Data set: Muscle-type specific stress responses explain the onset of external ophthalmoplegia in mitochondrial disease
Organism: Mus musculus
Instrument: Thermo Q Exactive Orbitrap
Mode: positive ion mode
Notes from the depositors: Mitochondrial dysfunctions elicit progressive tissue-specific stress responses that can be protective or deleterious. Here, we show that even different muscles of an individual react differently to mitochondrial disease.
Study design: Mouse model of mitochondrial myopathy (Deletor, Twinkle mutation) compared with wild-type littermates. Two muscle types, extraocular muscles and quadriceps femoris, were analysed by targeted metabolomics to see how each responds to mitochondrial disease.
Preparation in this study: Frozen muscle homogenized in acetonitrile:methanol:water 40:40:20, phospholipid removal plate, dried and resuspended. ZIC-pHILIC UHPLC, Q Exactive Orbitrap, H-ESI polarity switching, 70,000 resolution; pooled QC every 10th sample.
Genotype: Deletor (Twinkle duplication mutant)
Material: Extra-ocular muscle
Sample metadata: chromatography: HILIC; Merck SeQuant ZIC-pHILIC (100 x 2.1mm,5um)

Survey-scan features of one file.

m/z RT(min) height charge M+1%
223.048 5.53 1.0e5 - -
177.112 5.53 9.5e4 - -
125.115 5.53 9.2e4 - -
82.053 5.55 1.6e6 - -
276.268 5.55 7.0e5 1 28
199.037 5.55 1.8e5 - -
186.149 5.55 1.2e5 - -
120.065 5.55 9.1e4 - -
242.284 5.57 1.6e5 - -
127.050 5.57 1.6e5 - -
216.196 5.57 1.1e5 - -
136.057 5.59 3.1e5 - -
452.154 5.59 1.0e5 - -
207.113 5.59 9.5e4 - -
241.058 5.61 3.7e5 - -
504.175 5.61 1.2e5 - -
228.232 5.63 4.2e5 1 24
314.091 5.63 1.3e5 - -
198.043 5.63 9.0e4 - -
126.066 5.65 2.5e5 - -
137.059 5.67 9.1e5 - -
180.032 5.67 4.8e5 - -
347.149 5.67 1.2e5 - -
118.082 5.67 9.4e4 - -
136.057 5.69 4.1e5 - -
173.128 5.69 1.5e5 - -
192.069 5.69 1.2e5 - -
176.092 5.69 1.0e5 - -
213.052 5.69 1.0e5 - -
231.251 5.71 1.1e6 - -
253.118 5.71 2.9e5 - -
136.068 5.71 2.9e5 - -
138.055 5.71 1.3e5 - -
186.076 5.71 1.2e5 - -
134.081 5.71 9.5e4 - -
96.044 5.73 2.4e5 - -
182.081 5.73 1.3e5 - -
302.196 5.75 1.8e5 - -
271.092 5.77 3.1e5 - -
86.071 5.79 2.6e5 - -
